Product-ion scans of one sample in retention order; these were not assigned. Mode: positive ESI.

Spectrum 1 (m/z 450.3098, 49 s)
-----
{147.1133, 7}
{337.0264, 18}
{338.0251, 20}
{346.1449, 7}
{390.9698, 15}
{390.9852, 5}
{393.0794, 8}
{394.0822, 18}
{394.0972, 19}
{408.9931, 4}
{409.1753, 100}
{433.1620, 11}
-----

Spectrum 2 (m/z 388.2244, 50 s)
-----
{58.0704, 2}
{72.0853, 10}
{163.0985, 1}
{175.0145, 20}
{176.0388, 1}
{194.0517, 1}
{195.0357, 6}
{196.0393, 10}
{276.0815, 10}
{314.1295, 3}
{315.1309, 11}
{328.0678, 4}
{332.1358, 15}
{370.1913, 1}
{371.1927, 17}
{371.2069, 6}
{371.2329, 7}
{388.2252, 100}
-----

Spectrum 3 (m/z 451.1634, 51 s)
-----
{117.0110, 2}
{135.0211, 1}
{147.0185, 3}
{175.0162, 14}
{275.0683, 17}
{321.0317, 5}
{331.1262, 19}
{331.1425, 5}
{339.0410, 7}
{377.0913, 26}
{387.1938, 25}
{390.9717, 1}
{395.1005, 30}
{395.1270, 7}
{433.1571, 23}
{451.1647, 100}
-----

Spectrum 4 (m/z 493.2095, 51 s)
-----
{147.0236, 3}
{165.0266, 7}
{175.0141, 5}
{227.0528, 3}
{321.0264, 10}
{331.1332, 35}
{377.0979, 15}
{387.1879, 5}
{387.2056, 12}
{395.0822, 7}
{395.1000, 15}
{433.1518, 20}
{451.1646, 100}
{493.2168, 56}
-----

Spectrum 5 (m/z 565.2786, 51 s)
-----
{116.9678, 4}
{195.0356, 29}
{310.9947, 5}
{329.0062, 14}
{353.0451, 5}
{371.0536, 100}
{509.2191, 10}
{565.2805, 41}
-----

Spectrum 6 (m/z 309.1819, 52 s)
-----
{149.0233, 39}
{161.0636, 10}
{196.0432, 11}
{215.0815, 12}
{216.0850, 47}
{217.1043, 48}
{231.1514, 37}
{244.0926, 13}
{245.0975, 51}
{258.1053, 26}
{273.1249, 100}
-----

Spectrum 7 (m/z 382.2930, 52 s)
-----
{98.9923, 100}
-----

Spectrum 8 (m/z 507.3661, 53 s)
-----
{116.9720, 3}
{195.0340, 13}
{321.0270, 3}
{331.1295, 17}
{339.2475, 4}
{377.0974, 8}
{387.1934, 9}
{395.1011, 24}
{433.1566, 13}
{447.1642, 3}
{447.2447, 3}
{451.1651, 100}
{489.3629, 4}
{507.3683, 32}
-----

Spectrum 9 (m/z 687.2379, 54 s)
-----
{116.9678, 11}
{134.9769, 2}
{195.0364, 66}
{451.1575, 4}
{493.2134, 4}
{571.1124, 6}
{687.2412, 100}
-----

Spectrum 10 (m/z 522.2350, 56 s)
-----
{260.9966, 10}
{337.0241, 18}
{393.0864, 60}
{393.1166, 4}
{449.1478, 100}
{449.1799, 9}
{461.9307, 5}
-----

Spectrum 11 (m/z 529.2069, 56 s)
-----
{409.1758, 21}
{417.0844, 4}
{473.1472, 100}
{529.2062, 33}
-----

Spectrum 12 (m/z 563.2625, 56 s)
-----
{59.0618, 4}
{59.0713, 16}
{116.9706, 12}
{195.0326, 53}
{369.0377, 73}
{371.0517, 28}
{503.1189, 40}
{503.1379, 17}
{563.2562, 100}
-----

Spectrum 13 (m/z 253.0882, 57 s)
-----
{59.0638, 40}
{114.9517, 3}
{116.9690, 69}
{134.9793, 10}
{195.0356, 100}
{253.0900, 7}
-----

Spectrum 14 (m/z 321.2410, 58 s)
-----
{116.9691, 11}
{195.0342, 9}
{239.1290, 34}
{257.1407, 8}
{257.1543, 2}
{321.2426, 100}
-----

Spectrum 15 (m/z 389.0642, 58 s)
-----
{116.9683, 42}
{134.9796, 4}
{195.0360, 100}
{371.0547, 18}
{389.0663, 5}
-----

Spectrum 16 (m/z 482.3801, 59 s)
-----
{116.9671, 12}
{134.9810, 10}
{175.0179, 12}
{182.0567, 6}
{184.0779, 6}
{195.0368, 100}
{196.0490, 3}
{370.1949, 17}
{411.3343, 13}
{419.3607, 13}
{426.1161, 98}
{429.3324, 30}
{429.3611, 18}
{447.3497, 58}
{465.3717, 28}
-----

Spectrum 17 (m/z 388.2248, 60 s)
-----
{58.0684, 7}
{72.0830, 8}
{91.0603, 2}
{116.9779, 3}
{129.0725, 2}
{175.0179, 5}
{193.0240, 2}
{195.0360, 3}
{231.0842, 3}
{259.0737, 2}
{315.1333, 23}
{371.1994, 20}
{371.2227, 3}
{388.2276, 100}
-----

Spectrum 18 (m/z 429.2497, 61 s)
-----
{59.0637, 28}
{59.0785, 17}
{146.8754, 4}
{156.9970, 4}
{193.0187, 7}
{195.0341, 39}
{235.0676, 36}
{329.0080, 17}
{371.0534, 100}
{429.2504, 61}
-----

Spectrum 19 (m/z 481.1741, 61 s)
-----
{83.0510, 7}
{165.0296, 4}
{175.0162, 6}
{195.0415, 45}
{227.0478, 14}
{425.1084, 75}
{425.1404, 3}
{481.1758, 100}
-----

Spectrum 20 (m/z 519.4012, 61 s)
-----
{104.1149, 27}
{184.0724, 100}
{185.0762, 28}
{195.0344, 20}
{221.0031, 4}
{459.1760, 78}
{501.2913, 18}
{501.3222, 9}
{502.2244, 26}
-----

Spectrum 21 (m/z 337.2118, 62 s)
-----
{59.0620, 10}
{59.0730, 10}
{143.1200, 15}
{162.9917, 2}
{179.0719, 8}
{214.9554, 11}
{236.1452, 12}
{256.9583, 3}
{277.0192, 16}
{279.0912, 39}
{279.1127, 15}
{295.0649, 3}
{295.2139, 7}
{318.9599, 14}
{318.9952, 14}
{319.0242, 3}
{337.2105, 100}
-----

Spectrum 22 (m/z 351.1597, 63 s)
-----
{133.0270, 5}
{193.0639, 64}
{195.0378, 4}
{202.0815, 5}
{203.0829, 9}
{221.0989, 7}
{231.0832, 13}
{233.0560, 10}
{259.0775, 17}
{277.0861, 100}
{295.0843, 7}
{351.1599, 29}
-----

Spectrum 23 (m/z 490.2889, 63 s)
-----
{104.1066, 13}
{146.9823, 9}
{195.0354, 28}
{285.2437, 4}
{385.1741, 7}
{431.2109, 45}
{431.2582, 7}
{490.2859, 100}
-----

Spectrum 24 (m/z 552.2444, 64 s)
-----
{116.9685, 14}
{195.0350, 100}
{358.2168, 60}
{552.2448, 23}
-----

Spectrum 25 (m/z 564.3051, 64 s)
-----
{132.0757, 11}
{195.0376, 21}
{372.0533, 4}
{504.3100, 11}
{505.2322, 85}
{523.1990, 9}
{523.3232, 7}
{564.3017, 100}
-----

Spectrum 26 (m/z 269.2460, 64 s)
-----
{100.9880, 9}
{117.0733, 28}
{127.1264, 10}
{163.1423, 100}
{196.9606, 12}
{209.1183, 38}
{210.1052, 50}
{251.2182, 41}
-----

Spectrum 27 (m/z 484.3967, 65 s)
-----
{89.0624, 3}
{133.0876, 24}
{135.1178, 4}
{154.0250, 6}
{163.1508, 6}
{189.1641, 5}
{195.1366, 7}
{333.2797, 13}
{395.3556, 20}
{403.3587, 60}
{413.3448, 62}
{421.3607, 22}
{424.1454, 20}
{431.3519, 100}
{449.3345, 7}
{449.3661, 60}
{466.0476, 5}
{466.3582, 33}
{467.3637, 78}
{467.4083, 8}
-----

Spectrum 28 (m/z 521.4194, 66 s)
-----
{69.0748, 7}
{195.0352, 20}
{217.1063, 9}
{243.2360, 5}
{316.1349, 10}
{448.1769, 10}
{479.1956, 19}
{504.2367, 82}
{521.4233, 100}
-----

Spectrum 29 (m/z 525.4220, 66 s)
-----
{59.0617, 10}
{59.0682, 10}
{195.0371, 18}
{337.2145, 97}
{355.2185, 50}
{358.2398, 100}
{393.1792, 52}
{525.4267, 91}
-----

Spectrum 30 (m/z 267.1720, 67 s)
-----
{80.9738, 7}
{98.9855, 100}
{155.0474, 23}
{211.1077, 21}
{267.1743, 22}
-----

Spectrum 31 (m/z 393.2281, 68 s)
-----
{149.0245, 54}
{167.0325, 6}
{195.0327, 20}
{209.1227, 4}
{293.0138, 8}
{302.1844, 9}
{347.3068, 8}
{375.0578, 11}
{376.2592, 100}
-----

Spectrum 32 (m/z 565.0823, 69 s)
-----
{116.9688, 4}
{195.0361, 30}
{268.9503, 3}
{310.9975, 6}
{329.0057, 17}
{353.0485, 5}
{371.0540, 100}
{565.0835, 13}
-----

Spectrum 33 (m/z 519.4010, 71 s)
-----
{145.1156, 16}
{184.0709, 82}
{337.0228, 62}
{393.0854, 40}
{449.1476, 100}
{501.3149, 30}
{501.3970, 75}
-----

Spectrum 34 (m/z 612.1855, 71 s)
-----
{271.1995, 3}
{279.1252, 42}
{335.1763, 8}
{335.1944, 23}
{483.0226, 14}
{539.0939, 50}
{539.1207, 15}
{595.1499, 50}
{595.1715, 100}
{595.1987, 16}
{612.1806, 67}
-----

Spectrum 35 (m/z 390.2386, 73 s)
-----
{57.0740, 3}
{116.9683, 53}
{117.9715, 16}
{134.9796, 6}
{152.9895, 3}
{195.0354, 100}
{196.0391, 95}
{306.1797, 16}
{372.0588, 40}
{390.2390, 52}
-----

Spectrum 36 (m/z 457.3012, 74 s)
-----
{59.0640, 42}
{252.8517, 35}
{314.9886, 89}
{337.2247, 41}
{373.1304, 11}
{396.9895, 100}
{399.2524, 22}
-----

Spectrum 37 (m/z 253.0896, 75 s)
-----
{59.0635, 44}
{114.9503, 3}
{116.9685, 77}
{134.9796, 5}
{152.9880, 3}
{195.0357, 100}
{253.0872, 15}
-----

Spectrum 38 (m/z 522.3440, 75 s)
-----
{86.0978, 2}
{87.1003, 2}
{104.1079, 4}
{105.1107, 1}
{124.9992, 3}
{184.0728, 36}
{185.0772, 15}
{186.0796, 11}
{339.2843, 2}
{504.3265, 2}
{504.3477, 4}
{522.3461, 100}
-----

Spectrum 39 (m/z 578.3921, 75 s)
-----
{184.0725, 25}
{395.1013, 4}
{451.1593, 8}
{520.3415, 100}
{578.3893, 9}
-----

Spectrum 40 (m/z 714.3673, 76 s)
-----
{184.0736, 12}
{502.3340, 4}
{520.3390, 100}
{714.3665, 11}
-----

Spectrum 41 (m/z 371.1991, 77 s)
-----
{57.0735, 2}
{114.9492, 3}
{116.9681, 33}
{118.9857, 3}
{134.9789, 4}
{159.0215, 26}
{184.8528, 2}
{195.0353, 59}
{215.0821, 9}
{232.9936, 2}
{268.9489, 7}
{286.9590, 2}
{294.9965, 4}
{310.9975, 14}
{329.0083, 14}
{353.0482, 3}
{371.1973, 100}
-----

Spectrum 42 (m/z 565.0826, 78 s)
-----
{116.9693, 4}
{195.0351, 31}
{268.9514, 5}
{310.9952, 8}
{329.0053, 24}
{353.0483, 8}
{371.0522, 100}
{565.0761, 14}
-----

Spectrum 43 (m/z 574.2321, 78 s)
-----
{83.0510, 6}
{117.0119, 1}
{135.0187, 2}
{135.0269, 1}
{147.0162, 3}
{147.1145, 1}
{150.0341, 1}
{159.0192, 1}
{176.0095, 16}
{204.0402, 12}
{211.0530, 2}
{222.0542, 3}
{241.0690, 1}
{274.0803, 1}
{304.0970, 2}
{323.1757, 4}
{353.1875, 2}
{353.1975, 2}
{368.0653, 21}
{574.2297, 100}
-----

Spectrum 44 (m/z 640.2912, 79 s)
-----
{203.0013, 6}
{262.0811, 7}
{487.1541, 4}
{537.1832, 33}
{542.3218, 11}
{558.2708, 1}
{558.2924, 6}
{580.2726, 13}
{640.2896, 100}
-----

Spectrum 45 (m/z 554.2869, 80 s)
-----
{131.0870, 4}
{133.1014, 6}
{354.2872, 7}
{413.2696, 100}
{554.2886, 56}
-----

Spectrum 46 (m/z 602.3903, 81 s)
-----
{104.1090, 7}
{184.0738, 10}
{486.2816, 4}
{526.3372, 10}
{542.3203, 3}
{544.3384, 100}
{602.3864, 9}
-----

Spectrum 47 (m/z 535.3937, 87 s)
-----
{86.0998, 3}
{104.1067, 2}
{162.9502, 6}
{162.9614, 3}
{318.1836, 3}
{339.2524, 36}
{341.1794, 4}
{400.7321, 8}
{420.2073, 1}
{451.1580, 2}
{475.1679, 14}
{475.2169, 2}
{475.2400, 2}
{476.2290, 30}
{517.3913, 8}
{518.3816, 1}
{535.3954, 100}
-----

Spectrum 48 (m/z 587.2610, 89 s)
-----
{104.1074, 3}
{195.0368, 9}
{217.0151, 4}
{241.0806, 3}
{393.0397, 36}
{542.2115, 76}
{587.2648, 100}
-----

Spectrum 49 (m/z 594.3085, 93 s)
-----
{104.1082, 6}
{136.9315, 1}
{162.9485, 3}
{192.9558, 1}
{236.9861, 1}
{295.1962, 2}
{415.1897, 1}
{419.1878, 4}
{431.1866, 6}
{449.2002, 2}
{475.2135, 5}
{478.2622, 11}
{534.1951, 1}
{534.2850, 12}
{535.2283, 1}
{594.3072, 100}
-----

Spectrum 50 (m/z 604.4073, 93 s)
-----
{104.1086, 3}
{184.0729, 14}
{528.3439, 3}
{546.3554, 100}
{604.4119, 13}
-----

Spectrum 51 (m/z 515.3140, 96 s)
-----
{86.0978, 2}
{104.1081, 15}
{125.0009, 1}
{162.9484, 3}
{181.0256, 1}
{184.0752, 6}
{192.9592, 1}
{240.1042, 2}
{260.9276, 2}
{286.9363, 1}
{313.2775, 5}
{316.9523, 2}
{419.1935, 2}
{419.2601, 2}
{431.1866, 6}
{475.2086, 2}
{475.2209, 2}
{478.2583, 5}
{478.3314, 17}
{485.7755, 8}
{513.6932, 3}
{515.3139, 100}
-----

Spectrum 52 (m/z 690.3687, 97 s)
-----
{184.0735, 11}
{478.3281, 6}
{496.3398, 100}
{690.3671, 15}
-----

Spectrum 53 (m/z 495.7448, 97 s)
-----
{97.1074, 4}
{163.0110, 5}
{184.0748, 100}
{313.2721, 6}
{343.2600, 5}
{367.3532, 3}
{367.3911, 3}
{441.3692, 9}
{477.3916, 16}
{478.3287, 62}
-----

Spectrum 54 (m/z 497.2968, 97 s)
-----
{86.0982, 5}
{104.1086, 19}
{105.1116, 6}
{125.0009, 8}
{166.0646, 3}
{184.0735, 100}
{185.0767, 29}
{313.2728, 3}
{314.2760, 5}
{478.3304, 6}
{479.3329, 47}
{495.7724, 5}
-----

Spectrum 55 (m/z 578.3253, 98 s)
-----
{104.1081, 17}
{184.0712, 3}
{206.9941, 4}
{266.0624, 1}
{313.2784, 4}
{462.2773, 9}
{478.3278, 5}
{478.3495, 2}
{518.3278, 7}
{526.3036, 7}
{578.3301, 100}
-----

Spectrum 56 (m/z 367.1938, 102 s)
-----
{59.0625, 4}
{116.9656, 3}
{139.0077, 7}
{367.1914, 100}
-----

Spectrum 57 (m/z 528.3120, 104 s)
-----
{104.1092, 12}
{161.0147, 2}
{162.9477, 3}
{163.0170, 1}
{184.0791, 2}
{232.9810, 5}
{240.1012, 3}
{321.2265, 2}
{339.2897, 8}
{356.3026, 4}
{387.2883, 12}
{425.2609, 7}
{427.0126, 10}
{469.2883, 19}
{478.2556, 5}
{478.3419, 10}
{487.0427, 2}
{487.2114, 11}
{498.7835, 8}
{504.3411, 10}
{510.3029, 17}
{528.3186, 100}
-----

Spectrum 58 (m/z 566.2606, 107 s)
-----
{195.0352, 10}
{196.0398, 3}
{371.0548, 14}
{372.0572, 23}
{372.2321, 100}
{566.2646, 4}
-----

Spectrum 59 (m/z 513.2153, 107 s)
-----
{250.9852, 20}
{393.1855, 4}
{457.1514, 100}
{513.2173, 34}
-----

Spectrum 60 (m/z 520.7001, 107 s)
-----
{104.1069, 39}
{184.0714, 100}
{258.1065, 7}
{461.2715, 27}
{518.7053, 39}
-----

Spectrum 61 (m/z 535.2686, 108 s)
-----
{59.0643, 51}
{59.0745, 11}
{104.1075, 3}
{124.9993, 18}
{184.0733, 100}
{195.0396, 21}
{435.1639, 13}
{504.3419, 13}
{535.2687, 93}
-----

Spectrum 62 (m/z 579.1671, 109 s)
-----
{117.0104, 14}
{223.0448, 3}
{245.0004, 2}
{271.2014, 3}
{279.1147, 11}
{279.1319, 3}
{335.1756, 7}
{433.1459, 8}
{549.1552, 48}
{549.1749, 10}
{579.1652, 100}
-----

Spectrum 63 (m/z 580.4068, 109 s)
-----
{184.0732, 15}
{504.3487, 8}
{522.3546, 100}
{580.4102, 11}
-----

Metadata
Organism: Homo sapiens
Material: plasma
Method: QTOF positive mode
Dataset: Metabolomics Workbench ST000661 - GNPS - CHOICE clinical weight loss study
